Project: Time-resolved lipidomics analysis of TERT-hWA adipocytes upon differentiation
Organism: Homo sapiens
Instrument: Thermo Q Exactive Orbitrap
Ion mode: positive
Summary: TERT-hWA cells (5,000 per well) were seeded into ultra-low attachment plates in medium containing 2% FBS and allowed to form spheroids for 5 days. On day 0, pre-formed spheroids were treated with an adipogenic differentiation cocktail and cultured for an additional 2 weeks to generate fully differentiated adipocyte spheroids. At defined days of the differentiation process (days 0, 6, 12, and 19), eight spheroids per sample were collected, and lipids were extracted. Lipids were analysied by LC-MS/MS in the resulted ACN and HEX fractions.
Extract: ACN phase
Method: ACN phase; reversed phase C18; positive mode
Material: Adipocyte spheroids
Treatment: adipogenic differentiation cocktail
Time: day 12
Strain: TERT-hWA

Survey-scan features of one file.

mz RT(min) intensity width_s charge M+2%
327.382 8.38 3.0e4 75 - -
381.189 8.38 3.0e4 35 - -
322.295 8.38 2.7e4 35 - -
770.852 8.43 1.2e5 251 - -
497.361 8.43 5.5e4 37 - -
371.101 8.43 4.0e4 16 - -
777.813 8.43 2.9e4 32 - -
830.576 8.47 9.6e4 11 - -
853.563 8.47 6.0e4 11 - -
328.248 8.47 2.4e4 24 - -
332.243 8.52 3.1e4 16 - -
265.180 8.52 3.0e4 66 - -
576.466 8.56 1.4e5 13 - -
724.508 8.56 1.0e5 16 1 -
696.476 8.56 4.7e4 13 - -
723.542 8.56 3.3e4 16 - -
414.313 8.56 2.9e4 24 - -
679.450 8.60 6.3e4 16 - -
569.385 8.60 6.2e4 13 - -
888.496 8.60 5.9e4 19 - -
265.142 8.60 2.5e4 19 - -
560.424 8.69 4.0e4 56 - -
374.254 8.69 2.8e4 53 - -
732.456 8.74 1.2e5 13 - -
787.619 8.74 1.2e5 11 - -
922.501 8.74 1.1e5 13 - -
874.557 8.74 1.0e5 21 1 -
794.492 8.74 8.3e4 24 1 -
990.488 8.74 6.6e4 11 - -
768.495 8.74 6.0e4 16 - -
404.410 8.74 4.7e4 21 - -
390.249 8.74 4.5e4 142 - -
336.238 8.74 3.7e4 205 - -
400.233 8.74 3.3e4 21 - -
738.507 8.78 1.3e5 13 - -
569.541 8.78 8.5e4 11 - -
763.537 8.78 6.4e4 11 - -
844.484 8.78 6.0e4 11 - -
777.538 8.78 6.0e4 13 - -
785.584 8.78 5.8e4 11 - -
778.537 8.78 5.5e4 43 - -
380.280 8.78 4.7e4 245 - -
339.289 8.78 4.1e4 19 - -
420.260 8.78 4.0e4 232 - -
392.265 8.78 3.9e4 45 - -
348.238 8.78 3.7e4 254 - -
308.207 8.78 3.6e4 56 - -
271.227 8.78 3.1e4 51 - -
904.592 8.83 8.4e4 11 - -
393.288 8.83 4.2e4 85 - -
404.265 8.83 3.6e4 246 - -
292.212 8.83 3.1e4 64 - -
319.224 8.87 2.9e4 43 - -
294.192 8.87 2.8e4 61 - -
792.576 8.92 1.4e5 19 1 -
603.405 8.92 1.1e5 13 - -
878.576 8.92 7.7e4 19 - -
481.474 8.92 6.0e4 16 - -
252.181 8.92 3.4e4 19 - -
276.879 8.92 3.2e4 29 - -
366.264 8.92 3.1e4 51 - -
381.189 8.92 2.9e4 67 - -
648.463 8.96 9.9e4 11 - -
625.387 8.96 8.5e4 11 - -
295.227 8.96 5.3e4 137 - -
313.236 8.96 3.6e4 170 - -
526.532 8.96 3.1e4 11 - -
567.892 9.00 4.0e4 56 - -
880.592 9.05 1.2e5 16 1 -
276.217 9.05 4.1e4 197 - -
536.803 9.05 3.2e4 48 - -
330.301 9.05 2.6e4 21 - -
499.289 9.09 4.8e4 13 - -
803.542 9.09 4.0e4 29 - -
802.536 9.09 4.0e4 11 - -
295.116 9.09 3.5e4 115 - -
297.131 9.09 3.0e4 61 - -
330.170 9.09 3.0e4 69 - -
859.532 9.14 1.2e5 11 1 -
577.520 9.14 1.1e5 13 - -
714.508 9.14 8.1e4 43 - -
837.550 9.14 8.0e4 13 - -
881.514 9.14 7.7e4 11 - -
253.142 9.14 3.6e4 144 - -
326.269 9.14 3.1e4 24 - -
489.877 9.14 2.8e4 16 - -
818.782 9.18 4.6e4 305 - -
385.184 9.18 4.0e4 48 - -
295.152 9.18 4.0e4 221 - -
323.147 9.18 3.9e4 226 - -
604.790 9.18 2.9e4 19 - -
582.863 9.18 2.7e4 35 - -
844.795 9.23 3.2e4 32 - -
820.779 9.23 2.6e4 21 - -
745.558 9.27 9.5e4 29 1 -
828.810 9.27 8.3e4 248 - -
652.450 9.27 7.3e4 11 - -
692.523 9.27 4.7e4 16 - -
400.828 9.27 3.4e4 46 - -
414.313 9.27 3.3e4 29 - -
688.524 9.31 5.4e4 102 - -
470.333 9.31 3.1e4 16 - -
325.200 9.31 2.8e4 32 - -
682.807 9.36 7.9e4 307 - -
626.845 9.36 7.3e4 305 - -
583.880 9.36 7.1e4 299 - -
766.562 9.36 6.0e4 13 - -
896.798 9.36 5.6e4 234 - -
651.867 9.36 5.1e4 286 - -
964.785 9.36 4.4e4 51 - -
400.903 9.36 4.4e4 181 - -
709.825 9.36 4.0e4 64 - -
766.779 9.36 3.8e4 48 - -
719.571 9.40 5.2e4 16 - -
268.155 9.40 4.7e4 240 - -
350.987 9.40 4.5e4 147 - -
762.820 9.40 4.0e4 53 - -
431.239 9.40 3.9e4 67 - -
339.142 9.40 3.7e4 133 - -
337.235 9.40 3.5e4 213 - -
468.816 9.40 3.5e4 40 - -
559.434 9.45 1.2e5 11 - -
760.202 9.45 1.1e5 16 - -
832.586 9.45 1.0e5 24 1 -
761.202 9.45 8.8e4 11 1 -
646.482 9.45 5.7e4 19 - -
672.496 9.45 5.5e4 27 - -
327.178 9.45 3.8e4 125 - -
283.115 9.45 3.4e4 53 - -
309.131 9.45 3.2e4 32 - -
321.206 9.45 2.7e4 24 - -
592.458 9.49 1.4e5 11 - -
572.489 9.49 1.3e5 16 - -
784.512 9.49 8.1e4 16 1 -
565.388 9.49 7.3e4 14 - -
666.604 9.49 5.2e4 16 - -
806.493 9.49 5.2e4 11 - -
714.543 9.49 4.4e4 27 - -
283.191 9.49 3.0e4 64 - -
484.801 9.49 2.9e4 22 - -
728.267 9.54 6.4e4 11 - -
476.906 9.54 3.3e4 35 - -
692.835 9.58 1.6e5 302 - -
363.930 9.58 6.2e4 310 - -
267.121 9.58 5.8e4 305 - -
906.827 9.58 4.9e4 237 - -
974.815 9.58 3.3e4 40 - -
265.180 9.58 3.3e4 43 - -
470.813 9.58 3.3e4 46 - -
276.879 9.58 3.2e4 11 - -
368.872 9.58 2.7e4 22 - -
690.542 9.63 6.1e4 24 - -
499.905 9.63 5.1e4 281 - -
327.142 9.63 5.0e4 229 - -
399.178 9.63 4.2e4 226 - -
719.855 9.63 3.7e4 53 - -
536.878 9.63 2.7e4 16 - -
640.588 9.67 5.1e4 19 - -
752.791 9.67 4.5e4 46 - -
283.152 9.67 4.4e4 237 - -
349.060 9.72 4.7e4 189 - -
369.189 9.72 4.5e4 173 - -
251.127 9.72 3.9e4 270 - -
748.528 9.76 1.2e5 13 1 -
716.557 9.76 5.5e4 32 - -
896.605 9.81 9.9e4 16 - -
269.175 9.81 5.3e4 267 - -
311.184 9.81 3.6e4 27 - -
793.544 9.85 1.3e5 22 - -
746.592 9.85 9.7e4 14 2 -
796.525 9.85 6.9e4 27 - -
818.587 9.85 5.7e4 14 - -
278.269 9.85 5.0e4 126 - -
300.181 9.85 4.9e4 450 - -
316.176 9.85 3.6e4 165 - -
732.447 9.90 1.4e5 22 - -
834.601 9.90 1.4e5 27 1 -
813.499 9.90 1.4e5 25 - -
776.605 9.90 1.3e5 22 - -
738.578 9.90 1.2e5 19 - -
738.592 9.90 9.7e4 19 - -
759.627 9.90 7.4e4 16 - -
779.544 9.90 7.2e4 14 - -
791.576 9.90 7.2e4 14 2 -
1094.471 9.90 6.9e4 11 - -
964.588 9.90 5.8e4 16 - -
388.255 9.90 4.9e4 300 - -
1026.486 9.94 1.1e5 22 1 -
814.492 9.94 1.1e5 19 - -
789.029 9.94 9.8e4 19 2 -
874.487 9.94 8.5e4 14 - -
852.503 9.94 8.4e4 22 - -
872.537 9.94 8.0e4 16 - -
796.505 9.94 7.9e4 14 - -
948.468 9.94 7.1e4 22 - -
1120.310 9.94 6.9e4 14 2 -
359.241 9.94 4.7e4 62 - -
516.426 9.94 4.7e4 16 - -
414.313 9.94 4.2e4 22 - -
771.092 9.94 3.9e4 14 - -
399.250 9.94 3.2e4 67 - -
830.566 9.99 1.2e5 25 1 -
732.660 9.99 1.1e5 19 - -
838.497 9.99 8.2e4 22 - -
732.314 9.99 6.4e4 19 - -
742.029 9.99 6.3e4 14 - -
320.207 9.99 6.3e4 335 - -
557.446 9.99 4.3e4 230 - -
294.264 9.99 3.8e4 30 - -
760.485 10.03 1.4e5 16 - -
792.550 10.03 1.2e5 16 - -
880.482 10.03 9.2e4 25 - -
729.592 10.03 6.9e4 25 - -
732.429 10.03 6.9e4 22 - -
517.427 10.03 6.1e4 33 - -
376.233 10.03 6.1e4 359 - -
299.258 10.03 5.6e4 246 - -
664.492 10.03 5.4e4 11 - -
411.172 10.03 5.4e4 212 - -
271.227 10.03 4.6e4 54 - -
788.521 10.08 1.4e5 14 1 -
744.499 10.08 1.3e5 22 2 -
938.431 10.08 7.4e4 16 - -
549.488 10.08 6.9e4 14 - -
1006.419 10.08 6.0e4 11 - -
336.238 10.08 4.8e4 57 - -
313.235 10.08 4.3e4 44 - -
302.233 10.08 4.3e4 25 - -
870.445 10.13 1.5e5 16 1 -
906.606 10.13 1.5e5 14 1 -
784.486 10.13 8.9e4 14 - -
792.427 10.13 6.2e4 14 - -
352.233 10.13 5.6e4 489 - -
252.997 10.13 4.5e4 265 - -
717.592 10.13 4.4e4 14 - -
722.557 10.17 7.5e4 11 - -
700.572 10.17 6.0e4 11 - -
251.127 10.17 5.3e4 19 - -
316.248 10.17 3.8e4 22 - -
672.526 10.17 3.7e4 17 - -
276.217 10.17 3.6e4 17 - -
350.218 10.22 5.8e4 415 - -
285.131 10.22 5.5e4 314 - -
310.223 10.22 5.2e4 330 - -
360.238 10.22 4.6e4 35 - -
415.186 10.22 4.6e4 33 - -
420.260 10.22 4.1e4 22 - -
373.139 10.22 4.1e4 16 - -
320.243 10.22 4.1e4 97 - -
339.142 10.22 3.8e4 14 - -
373.069 10.22 3.1e4 27 - -
494.829 10.26 5.6e4 35 - -
446.888 10.26 5.5e4 364 - -
562.817 10.26 4.7e4 19 - -
470.421 10.26 4.7e4 38 - -
390.249 10.26 4.4e4 11 - -
323.147 10.26 4.4e4 27 - -
274.881 10.26 4.1e4 16 - -
327.178 10.26 3.9e4 27 - -
295.152 10.26 3.7e4 14 - -
828.810 10.31 5.7e4 16 - -
391.107 10.31 5.2e4 25 - -
583.880 10.31 5.2e4 14 - -
293.173 10.31 4.6e4 19 - -
283.190 10.31 4.5e4 35 - -
499.905 10.31 4.5e4 22 - -
748.527 10.35 1.4e5 14 1 -
553.423 10.35 7.1e4 38 - -
264.928 10.35 5.6e4 27 - -
505.863 10.35 4.7e4 30 - -
352.248 10.35 3.9e4 16 - -
651.867 10.40 4.5e4 27 - -
709.825 10.40 3.4e4 13 - -
331.223 10.44 5.2e4 351 - -
253.216 10.44 4.6e4 129 - -
514.876 10.44 3.9e4 19 - -
327.381 10.44 3.1e4 35 - -
1047.548 10.49 1.5e5 27 1 -
753.725 10.49 1.4e5 27 - -
901.543 10.49 1.1e5 24 1 39
877.576 10.49 9.9e4 11 - -
1115.533 10.49 9.8e4 19 1 -
698.514 10.49 9.0e4 19 - -
895.548 10.49 8.8e4 24 - -
705.238 10.49 6.4e4 14 - -
734.218 10.49 6.4e4 22 - -
872.564 10.49 6.1e4 11 - -
1037.518 10.49 5.6e4 19 - -
325.163 10.49 3.9e4 314 - -
259.152 10.49 3.8e4 44 - -
706.590 10.53 1.4e5 19 - -
810.088 10.53 1.4e5 16 - -
685.551 10.53 1.4e5 63 1 -
1151.896 10.53 1.1e5 11 2 -
873.568 10.53 1.1e5 22 - -
490.426 10.53 9.9e4 16 - -
859.561 10.53 9.3e4 16 - -
844.083 10.53 5.8e4 14 - -
946.063 10.53 5.3e4 14 - -
392.374 10.53 3.8e4 27 - -
513.371 10.58 1.4e5 16 - -
969.530 10.58 9.2e4 22 1 -
764.101 10.58 8.4e4 14 - -
753.862 10.58 7.6e4 16 - -
753.745 10.58 7.4e4 27 3 -
518.458 10.58 5.8e4 11 - -
917.525 10.58 4.9e4 14 - -
778.570 10.58 4.9e4 14 - -
1183.521 10.58 4.0e4 16 - -
492.443 10.63 1.0e5 16 - -
531.441 10.63 6.6e4 41 - -
710.560 10.67 1.2e5 11 - -
690.543 10.67 6.4e4 30 - -
268.154 10.67 3.9e4 35 - -
774.254 10.72 1.4e5 14 1 -
561.449 10.72 1.2e5 11 - -
744.494 10.72 8.4e4 16 - -
393.288 10.72 8.2e4 98 - -
717.592 10.72 6.6e4 25 - -
812.541 10.72 6.4e4 11 - -
772.525 10.76 9.3e4 19 - -
572.489 10.76 8.2e4 14 - -
768.490 10.76 6.8e4 14 - -
462.147 10.76 5.2e4 170 - -
546.343 10.76 4.7e4 62 - -
786.463 10.81 1.3e5 14 - -
854.450 10.81 7.4e4 14 - -
767.629 10.81 6.3e4 19 - -
556.494 10.81 6.3e4 14 - -
286.201 10.81 4.3e4 22 - -
753.423 10.85 1.5e5 19 1 -
708.461 10.85 1.4e5 13 - -
796.527 10.85 1.1e5 13 - -
824.524 10.85 1.0e5 16 - -
777.567 10.85 9.4e4 16 - -
330.170 10.85 4.8e4 51 - -
276.119 10.85 4.6e4 329 - -
580.494 10.90 6.9e4 13 - -
253.216 10.90 4.9e4 27 - -
585.450 10.94 1.1e5 19 - -
608.526 10.94 9.5e4 21 - -
489.395 10.94 6.1e4 11 - -
389.346 10.94 5.1e4 521 - -
514.876 10.94 4.7e4 32 - -
340.930 10.94 3.8e4 13 - -
740.558 10.99 6.4e4 35 - -
270.316 10.99 5.8e4 22 - -
730.575 11.03 6.7e4 48 - -
668.619 11.03 5.1e4 27 - -
360.238 11.03 3.9e4 64 - -
762.820 11.03 3.8e4 19 - -
513.372 11.08 5.8e4 56 - -
408.311 11.12 3.4e4 13 - -
1073.311 11.16 1.5e5 11 1 -
1072.309 11.16 1.4e5 11 - -
373.140 11.16 4.6e4 145 - -
373.070 11.16 3.9e4 24 - -
518.516 11.21 7.2e4 19 - -
689.532 11.21 5.6e4 11 - -
876.570 11.26 7.5e4 24 - -
408.918 11.26 3.8e4 11 - -
271.227 11.26 3.7e4 37 - -
560.502 11.30 1.3e5 11 - -
760.643 11.30 1.1e5 24 - -
560.472 11.30 1.1e5 13 - -
538.520 11.30 1.0e5 11 - -
553.370 11.30 6.5e4 11 - -
257.100 11.30 3.8e4 21 - -
766.536 11.34 1.1e5 16 1 -
918.543 11.34 9.9e4 24 1 -
414.313 11.34 4.6e4 59 - -
322.295 11.34 3.8e4 27 - -
409.234 11.34 3.7e4 32 - -
760.529 11.39 1.4e5 27 1 -
798.541 11.39 9.8e4 24 - -
840.526 11.39 5.8e4 24 - -
760.493 11.39 5.6e4 21 - -
986.530 11.39 5.5e4 19 - -
415.186 11.39 4.2e4 99 - -
450.322 11.39 3.3e4 24 - -
830.491 11.43 9.3e4 19 - -
898.478 11.43 6.4e4 13 - -
360.311 11.43 4.5e4 27 - -
385.154 11.43 4.3e4 61 - -
455.314 11.48 4.0e4 45 - -
688.528 11.52 1.6e5 21 1 -
790.535 11.52 1.2e5 13 1 -
794.570 11.52 9.4e4 21 - -
812.519 11.52 5.7e4 13 - -
408.311 11.57 3.9e4 16 - -
294.264 11.57 3.6e4 45 - -
738.624 11.61 7.5e4 13 - -
378.358 11.61 6.0e4 313 - -
257.137 11.61 4.2e4 27 - -
431.238 11.61 3.8e4 24 - -
343.173 11.61 3.8e4 51 - -
332.006 11.61 3.3e4 27 - -
300.254 11.70 4.1e4 37 - -
317.136 11.70 3.4e4 13 - -
698.793 11.79 3.9e4 35 - -
